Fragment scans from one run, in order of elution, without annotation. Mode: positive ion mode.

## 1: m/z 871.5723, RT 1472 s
871.5699 100
593.2741 30
391.2836 13
284.0658 9
644.8966 7
533.2514 4
389.4661 4
274.2723 4
754.4659 4
806.8383 3
472.4754 3
640.3715 3
679.5932 3
397.1992 3

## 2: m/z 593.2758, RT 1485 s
593.2757 100
533.2544 97
204.9947 13
391.2843 11
284.0677 7
389.4363 4
389.4774 4
537.4988 3
418.4638 3
302.3407 3
274.2307 3
389.4042 3
204.9823 3
472.4071 3

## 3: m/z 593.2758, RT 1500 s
534.2567 100
204.9905 11
391.2839 9
533.2532 7
284.0660 5
389.4445 4
566.2802 3
472.4190 3
462.2347 2
565.2325 2
204.9058 2

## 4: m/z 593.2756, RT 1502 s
534.2565 100
204.9979 20
391.2832 13
284.0661 11
389.4730 10
249.8701 5
205.0061 5
537.4925 5
418.4653 5
472.4052 4
462.2358 4
265.1027 4
204.9138 4
535.0057 4

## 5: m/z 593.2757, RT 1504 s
593.2741 100
533.2532 88
204.9923 18
284.0661 11
389.4722 5
251.8815 4
199.0188 4
335.0383 4
472.4520 4
373.3044 4
204.9708 4
328.9918 3
317.9044 3
204.9820 3

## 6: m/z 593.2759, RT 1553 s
533.2532 100
593.2745 30
205.0000 10
391.2831 10
204.9911 7
284.0674 7
389.4666 3
447.8073 3
565.2782 3
418.4601 3
302.3383 3
274.2296 2
328.9992 2
554.3207 2

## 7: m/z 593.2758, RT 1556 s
533.2535 100
593.2747 28
204.9979 22
284.0659 12
204.9886 8
251.8869 6
418.4908 6
472.4324 5
204.9129 5
335.0206 4
199.0229 4
537.5251 4
302.3572 4
451.8434 4

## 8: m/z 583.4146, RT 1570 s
491.3508 100
204.9946 38
284.0665 20
583.4138 19
464.3257 11
418.4632 11
547.3936 10
373.2565 10
335.0009 10
472.4040 10
221.1537 10
389.4406 9
375.2695 9
249.8667 9

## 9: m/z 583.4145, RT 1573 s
491.3509 100
204.9895 43
391.2826 24
284.0666 22
583.4136 18
204.9798 14
389.4709 12
477.3344 12
418.4897 10
373.2812 10
221.1542 9
199.0212 9
472.4364 9
335.0240 9

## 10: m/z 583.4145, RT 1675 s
491.3506 100
583.4129 26
204.9946 24
221.1537 16
284.0663 12
375.2673 11
547.3895 10
377.2472 9
509.3414 7
425.3011 7
472.4821 7
447.8018 6
205.0804 6
364.2406 6

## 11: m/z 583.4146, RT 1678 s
491.3507 100
583.4132 40
204.9981 24
221.1532 17
375.2681 16
284.0662 12
403.2979 10
547.3959 10
377.2466 9
389.4769 9
425.3040 8
472.4928 7
385.2762 7
283.2052 7

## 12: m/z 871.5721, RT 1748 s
594.2780 100
593.2728 79
284.0664 58
389.4600 37
644.8690 36
391.2845 27
537.5157 22
472.4309 20
251.9035 20
329.0150 20
249.8777 19
736.2191 18
397.0082 18
231.8033 17

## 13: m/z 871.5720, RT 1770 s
594.2778 100
593.2742 84
284.0663 53
389.4575 39
644.8456 36
472.4145 23
373.2669 22
251.8937 21
418.4700 20
866.9555 18
480.9236 18
755.6400 17
335.0079 17
329.0050 17

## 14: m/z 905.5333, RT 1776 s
905.5320 100
284.0667 12
389.4417 10
472.4074 6
644.8468 6
329.0064 5
418.4633 5
840.8605 5
391.2837 5
627.2387 4
617.0175 4
302.3390 4
251.8939 4
537.4924 4

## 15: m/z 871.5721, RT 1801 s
594.2780 100
593.2736 68
284.0666 34
644.8035 27
389.4525 27
251.8769 18
534.2606 18
472.4198 16
249.8747 16
274.2402 15
418.4774 14
445.0587 12
391.2672 12
728.8435 12

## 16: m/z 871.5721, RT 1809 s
594.2773 100
593.2738 56
284.0655 37
389.4731 27
644.8270 24
472.4348 22
389.4238 18
840.8544 16
328.9928 14
831.4104 14
757.1972 14
533.2548 14
478.7998 13
861.1284 13

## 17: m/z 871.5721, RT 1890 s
594.2774 100
284.0660 91
389.4812 62
593.2720 54
534.2593 36
373.2718 32
472.4258 31
418.4855 31
302.3512 30
251.8701 26
384.3634 26
328.2585 26
653.1365 26
429.2257 25

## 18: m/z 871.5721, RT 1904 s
871.5700 100
593.2743 26
533.2533 11
284.0667 5
389.4641 4
644.8344 3
472.3843 3
806.9119 2
612.9783 2
236.0111 2
839.7723 2
366.0081 2
593.1983 2
754.0276 1

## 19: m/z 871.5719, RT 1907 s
594.2769 100
284.0657 98
389.4698 81
593.2732 59
644.8336 39
472.3757 38
274.2147 37
806.9221 34
533.2511 32
302.3247 31
418.4353 30
245.7402 29
686.6016 27
729.6649 27

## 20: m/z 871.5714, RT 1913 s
594.2777 100
284.0659 62
389.4594 61
593.2758 53
328.9833 37
644.8135 36
534.2531 29
472.3845 28
715.5623 27
533.2548 26
251.8795 24
806.8955 23
616.9830 23
762.9366 23

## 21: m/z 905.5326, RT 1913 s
905.5305 100
284.0664 21
644.8350 14
389.4815 11
537.4896 10
389.4179 9
567.2090 9
472.4042 8
302.3390 8
274.2319 7
806.9112 7
824.4590 7
735.9885 6
867.8039 6

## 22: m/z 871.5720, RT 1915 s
594.2756 100
284.0667 86
593.2727 77
389.4462 67
534.2543 45
472.3995 42
644.8112 42
328.9855 32
373.2524 32
251.8805 31
302.3318 31
664.8251 30
806.9242 29
547.0568 29

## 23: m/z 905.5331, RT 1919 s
905.5321 100
284.0662 21
472.3997 14
389.4801 12
806.9247 9
840.8983 9
644.8252 8
537.4800 8
274.2297 7
503.8494 7
686.4127 6
616.6497 6
561.8941 6
406.6948 6

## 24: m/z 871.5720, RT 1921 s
594.2794 100
284.0663 84
593.2738 61
389.4643 53
644.7883 40
533.2504 37
251.8713 31
274.2361 29
633.6230 28
418.4715 27
472.4130 26
328.9759 24
302.3493 24
532.6449 23

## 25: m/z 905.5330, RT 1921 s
905.5311 100
389.4649 18
284.0668 17
644.8061 11
472.4065 10
806.9266 8
715.6011 8
840.8900 7
886.3690 7
524.8109 6
710.0338 6
335.0038 6
761.5702 6
302.3385 6

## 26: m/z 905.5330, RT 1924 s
905.5311 100
284.0672 16
389.4688 11
644.8063 8
418.4802 7
806.9279 7
373.2728 7
251.8778 6
472.4213 6
877.8384 6
335.0148 6
576.6390 6
312.7557 5
274.2422 5

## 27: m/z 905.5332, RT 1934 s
905.5299 100
284.0665 20
389.4424 13
644.8415 11
537.4919 8
820.0610 8
302.3383 8
418.4539 8
431.4558 7
715.8394 7
544.2767 7
251.8917 7
774.0275 6
329.0009 6

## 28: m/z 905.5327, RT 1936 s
905.5310 100
284.0666 15
389.4755 11
389.4519 11
644.8242 8
418.4749 6
567.2110 6
839.8483 5
415.3068 5
840.8002 5
876.9053 5
430.9800 5
242.7427 4
670.4872 4

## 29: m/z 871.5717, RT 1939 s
594.2777 100
593.2724 97
284.0667 86
472.4089 48
389.4682 48
644.8609 43
418.4675 36
715.6014 31
701.8091 28
335.0049 28
637.5835 27
537.4980 27
654.4420 25
767.2454 25

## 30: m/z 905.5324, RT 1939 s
905.5302 100
284.0660 16
389.4555 10
472.4126 8
644.8733 7
373.2650 7
418.4692 6
329.0170 6
537.5015 6
840.8562 5
428.3345 5
839.8481 5
345.2420 5
261.1975 5

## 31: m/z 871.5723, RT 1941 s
594.2792 100
284.0671 82
644.8840 40
534.2587 35
593.2747 35
389.4705 35
418.4376 30
806.9242 28
251.9054 27
302.3203 25
334.9788 23
608.2673 23
472.3742 22
523.9755 21

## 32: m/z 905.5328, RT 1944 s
905.5311 100
284.0655 18
644.9008 11
329.0316 10
389.4771 10
447.8489 8
839.8312 8
617.0232 8
302.3406 7
840.9149 7
274.2303 7
717.3899 6
244.2889 6
841.6080 6

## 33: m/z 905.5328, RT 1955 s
905.5321 100
284.0678 16
389.4704 15
644.8952 11
537.5364 9
418.4977 7
251.9130 7
345.8097 6
606.9769 5
403.7333 5
302.3615 5
746.4598 5
477.4681 5
505.2549 5

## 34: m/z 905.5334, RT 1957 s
905.5313 100
284.0659 15
389.4484 11
644.9260 9
806.9329 8
840.8478 8
472.4270 7
251.9244 7
418.4821 7
373.2760 6
369.1902 5
741.5726 5
653.9606 5
606.1949 5

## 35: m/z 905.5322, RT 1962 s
905.5309 100
284.0666 15
389.4760 10
472.4396 8
806.9149 7
389.4493 6
537.5279 6
715.6406 5
644.8976 5
335.0291 5
885.3398 5
251.9142 5
858.6883 5
374.3732 5

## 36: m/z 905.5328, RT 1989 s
905.5316 100
284.0663 19
389.4779 14
472.4384 8
328.9961 8
537.5275 8
806.9050 7
644.8322 7
617.0667 6
418.4908 6
282.8112 6
580.0585 6
451.2201 5
716.1744 5

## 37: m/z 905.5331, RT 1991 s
905.5317 100
284.0665 14
644.8362 10
389.4492 10
820.1152 7
856.9328 5
472.4396 5
418.5111 5
274.2577 5
537.5381 5
806.9084 5
257.9344 5
510.1670 5
788.9438 5

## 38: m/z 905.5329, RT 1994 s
905.5326 100
284.0665 16
389.4761 13
472.4344 11
644.8604 8
418.4919 7
537.5306 7
249.8826 7
335.0264 7
715.6396 6
251.8983 6
291.9330 5
492.7915 5
666.1119 5

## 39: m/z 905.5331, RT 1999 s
905.5312 100
284.0661 18
389.4720 13
644.8555 10
806.9176 8
712.2412 8
472.5049 7
511.4004 6
335.0736 6
617.1543 6
820.1207 6
424.9425 6
608.0654 6
258.7088 5

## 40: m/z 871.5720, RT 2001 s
871.5700 100
593.2739 18
533.2535 11
284.0661 5
389.4752 5
644.8588 3
472.4528 3
418.5100 3
373.2973 2
445.4347 2
307.7249 2
840.8432 2
635.4614 2
355.3860 2

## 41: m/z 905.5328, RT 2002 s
905.5314 100
284.0667 16
644.8598 11
472.4615 9
389.4353 9
418.5086 7
249.8960 6
617.0877 5
740.0144 5
281.7666 5
755.5324 5
506.6016 5
656.9128 5
330.3741 5

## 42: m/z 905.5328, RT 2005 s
905.5320 100
284.0663 18
389.4601 12
472.4431 7
715.6498 7
840.8408 7
373.2895 7
806.9265 6
644.8474 6
694.5388 5
576.4986 5
788.9420 5
537.5404 5
777.1476 5

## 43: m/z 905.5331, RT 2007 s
905.5320 100
284.0663 17
389.4697 12
644.8151 10
472.4823 9
537.5895 7
806.9218 6
683.3406 5
774.1528 5
577.5380 5
837.3884 5
557.4032 5
631.2123 5
310.9965 5

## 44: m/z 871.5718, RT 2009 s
594.2766 100
284.0669 99
644.8217 56
593.2771 54
389.4669 45
534.2564 42
537.5209 42
617.0612 40
806.9246 35
755.3584 31
376.2481 31
685.3849 30
251.8833 30
614.9095 30

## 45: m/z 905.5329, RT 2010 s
905.5312 100
284.0659 20
389.4750 15
472.4447 10
644.8435 10
418.4962 9
302.3646 8
537.5393 8
715.6558 7
903.1497 7
627.2338 7
860.6523 7
835.7225 7
624.2767 6

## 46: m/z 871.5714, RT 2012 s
284.0658 100
594.2775 90
389.4503 70
593.2749 56
644.8370 54
472.4193 52
537.5085 43
617.0355 41
806.9520 40
302.3484 38
418.4740 36
249.8737 34
644.5936 34
731.7808 33

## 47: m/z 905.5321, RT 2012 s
905.5311 100
284.0662 20
389.4583 10
472.4173 9
839.8501 7
274.2371 7
249.8747 6
302.3457 6
373.2662 6
644.8497 6
246.7970 5
776.6368 5
715.5955 5
402.7481 5

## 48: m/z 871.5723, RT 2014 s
594.2768 100
284.0660 98
593.2730 68
644.8427 56
389.4366 55
534.2573 49
806.9334 41
537.5109 40
418.4725 37
389.4040 35
715.6216 33
646.5195 30
546.2000 28
329.0007 28

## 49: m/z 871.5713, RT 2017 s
594.2777 100
284.0661 90
593.2738 85
534.2585 57
389.4614 48
644.8281 45
274.2512 42
389.4387 39
418.4956 38
335.0282 35
328.9951 34
617.0664 33
302.3635 32
310.0842 32

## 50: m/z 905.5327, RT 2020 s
905.5312 100
284.0665 17
389.4739 17
840.8536 10
644.8155 9
472.4124 9
806.9392 9
249.8723 8
891.7794 6
335.0086 6
332.7175 6
318.2358 6
754.9760 5
493.4875 5

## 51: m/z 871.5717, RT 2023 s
594.2769 100
284.0664 97
389.4560 51
533.2572 47
593.2718 43
472.4182 43
644.8112 40
806.9442 33
418.4810 33
373.2710 32
852.5522 30
670.0031 28
335.0092 28
819.5601 27

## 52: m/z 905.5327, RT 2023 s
905.5326 100
284.0666 17
472.4231 13
644.8236 11
840.8835 10
335.0186 10
617.0397 10
389.4294 10
274.2422 9
537.5157 9
389.4731 8
373.2748 8
251.8839 8
418.4793 7

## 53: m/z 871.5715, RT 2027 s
871.5704 100
593.2756 20
533.2535 11
284.0663 8
644.8082 8
389.4659 5
389.4305 4
806.9340 4
418.4868 4
447.7867 3
472.4360 3
537.5289 3
715.6403 3
820.1104 3

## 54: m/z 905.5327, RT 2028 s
905.5315 100
284.0670 18
389.4740 10
644.8141 8
472.4036 8
249.8667 7
373.2556 6
823.9395 6
748.5614 6
328.9904 6
811.0457 5
253.9005 5
458.9986 5
537.4926 5

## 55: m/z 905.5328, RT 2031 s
905.5318 100
284.0671 16
389.4398 11
472.3919 10
644.8187 8
573.3274 6
302.3297 6
249.8600 6
373.2471 6
274.2223 6
418.4514 6
715.5742 6
317.7244 5
870.2892 5

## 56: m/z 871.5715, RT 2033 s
594.2777 100
284.0670 98
389.4088 61
593.2717 50
644.8311 44
534.2596 41
839.8674 41
533.2516 41
472.4207 40
389.3623 39
268.1953 36
389.4598 36
251.8852 35
373.2704 34

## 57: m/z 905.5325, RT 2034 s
905.5320 100
284.0658 14
389.4604 13
644.8423 9
302.3414 6
754.6685 6
373.2595 6
329.0012 5
472.4084 5
764.3776 5
600.8823 5
537.4944 5
418.4659 5
756.9241 5

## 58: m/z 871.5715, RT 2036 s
284.0665 100
594.2775 98
389.4691 68
534.2582 65
593.2686 64
644.8461 46
806.9388 46
754.7989 37
840.8728 36
239.2484 34
691.7184 34
302.3721 31
749.3502 30
366.6644 30

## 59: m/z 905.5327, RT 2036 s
905.5320 100
284.0665 19
389.4570 18
472.4692 11
644.8431 9
251.8958 8
385.6679 8
441.3784 8
373.3106 7
859.7734 7
281.9808 7
500.3402 7
559.2653 6
314.2186 6

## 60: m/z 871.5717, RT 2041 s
284.0670 100
594.2769 88
593.2761 65
389.4659 64
534.2606 55
644.8532 41
839.8496 36
613.8523 36
373.2685 36
806.9390 34
820.4729 34
755.0845 33
402.7479 33
289.9922 32

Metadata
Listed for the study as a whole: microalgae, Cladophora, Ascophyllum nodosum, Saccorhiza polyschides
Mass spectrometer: LTQ Orbitrap
Preparation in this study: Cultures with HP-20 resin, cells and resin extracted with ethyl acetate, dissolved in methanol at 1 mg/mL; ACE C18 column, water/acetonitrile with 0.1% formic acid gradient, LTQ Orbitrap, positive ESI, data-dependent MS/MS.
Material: microalgal culture extract
Strain: CCAP 849-6
Extract: ethyl acetate
Data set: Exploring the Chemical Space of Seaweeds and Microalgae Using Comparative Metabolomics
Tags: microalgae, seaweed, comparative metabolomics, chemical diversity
